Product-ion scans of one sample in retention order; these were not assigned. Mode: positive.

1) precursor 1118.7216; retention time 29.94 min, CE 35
485.4335 7; 617.1594 5; 629.5178 7; 655.1384 7; 725.3598 9; 731.3151 11; 762.2056 7; 773.4844 19; 775.3082 9; 776.5608 10; 792.2429 24; 793.5461 23; 794.3735 21; 860.2728 21; 900.9989 13; 918.4069 6; 938.4176 7; 955.5856 20; 956.2356 100; 1060.1042 6; 1074.2170 19; 1082.6760 8

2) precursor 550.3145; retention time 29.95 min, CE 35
184.1119 46; 473.3839 18; 514.3776 4; 532.3627 100

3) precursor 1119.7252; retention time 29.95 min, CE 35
312.3603 12; 485.2952 20; 516.2493 8; 592.2882 13; 619.2670 10; 706.4565 7; 794.4875 64; 795.3400 84; 800.0780 4; 833.4307 7; 875.1665 7; 892.2306 35; 910.4846 9; 939.4187 29; 954.5820 12; 955.5361 7; 957.3583 100; 968.5778 14; 1075.7393 18; 1101.3788 12

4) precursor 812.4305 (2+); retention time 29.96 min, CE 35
666.0232 7; 667.1783 19; 680.1686 23; 681.1368 58; 681.8574 6; 722.8972 8; 723.9572 11; 728.6713 8; 737.1578 79; 737.9742 100; 738.9350 5; 789.4752 33; 794.3090 6; 794.9847 12; 803.0756 6; 1066.6943 5; 1068.5620 6; 1165.4749 14; 1166.4844 14; 1167.5428 11; 1223.6853 6; 1224.6436 6

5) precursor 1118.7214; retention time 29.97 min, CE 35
665.5139 5; 669.0777 4; 705.5007 5; 793.3884 11; 794.2731 30; 920.5593 8; 938.0869 5; 956.4796 100; 1082.1339 6

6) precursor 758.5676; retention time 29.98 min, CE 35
478.1733 4; 502.2403 8; 578.3389 29; 596.2977 100; 740.1645 9

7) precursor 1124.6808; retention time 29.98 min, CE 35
995.5182 7; 1038.6876 4; 1065.7101 43; 1066.6426 100; 1067.6552 4; 1096.6681 4; 1105.6755 8; 1106.6188 26

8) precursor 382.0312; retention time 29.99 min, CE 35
314.0158 100

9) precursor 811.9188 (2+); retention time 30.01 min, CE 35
666.7527 15; 680.1694 22; 680.9662 57; 722.5828 5; 723.5246 16; 728.5403 8; 736.8544 63; 737.5502 100; 738.4453 5; 788.8216 22; 789.4478 6; 794.1400 12; 1066.5492 6; 1067.4915 7; 1164.4728 6; 1165.4482 12; 1166.5352 18; 1167.6127 4; 1221.7217 4; 1222.6420 6; 1223.6155 7

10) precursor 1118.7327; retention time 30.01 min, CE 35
407.9713 4; 504.7223 8; 642.5940 5; 648.3843 5; 673.3984 10; 698.1790 5; 704.4368 5; 775.4720 4; 793.3234 33; 794.4159 63; 900.5553 6; 902.6427 7; 920.1873 6; 954.2555 8; 955.3301 37; 956.3480 100; 1074.9456 4; 1082.5529 14; 1085.0094 10; 1100.4130 17

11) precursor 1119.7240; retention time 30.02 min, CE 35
327.2816 4; 372.1560 5; 634.5721 8; 675.8700 7; 717.6195 7; 793.4858 8; 795.4062 50; 837.3967 6; 893.4556 5; 903.6790 9; 939.4863 12; 954.4512 7; 956.5239 17; 957.3820 100; 1020.9097 11; 1089.4033 14

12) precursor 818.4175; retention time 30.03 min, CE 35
472.3067 6; 571.4108 8; 642.3593 5; 666.0903 18; 679.8256 33; 680.4587 15; 687.5447 6; 722.5458 14; 727.9454 5; 736.5811 59; 744.1750 6; 744.8038 7; 777.8204 38; 778.6970 7; 786.5945 100; 801.2324 12

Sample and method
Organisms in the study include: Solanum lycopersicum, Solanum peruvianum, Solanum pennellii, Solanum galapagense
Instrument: LTQ-FT (Thermo Fisher Scientific)
Sample: cultivar: LA1589; organism: Solanum pimpinellifolium; tissue: fruit
Project: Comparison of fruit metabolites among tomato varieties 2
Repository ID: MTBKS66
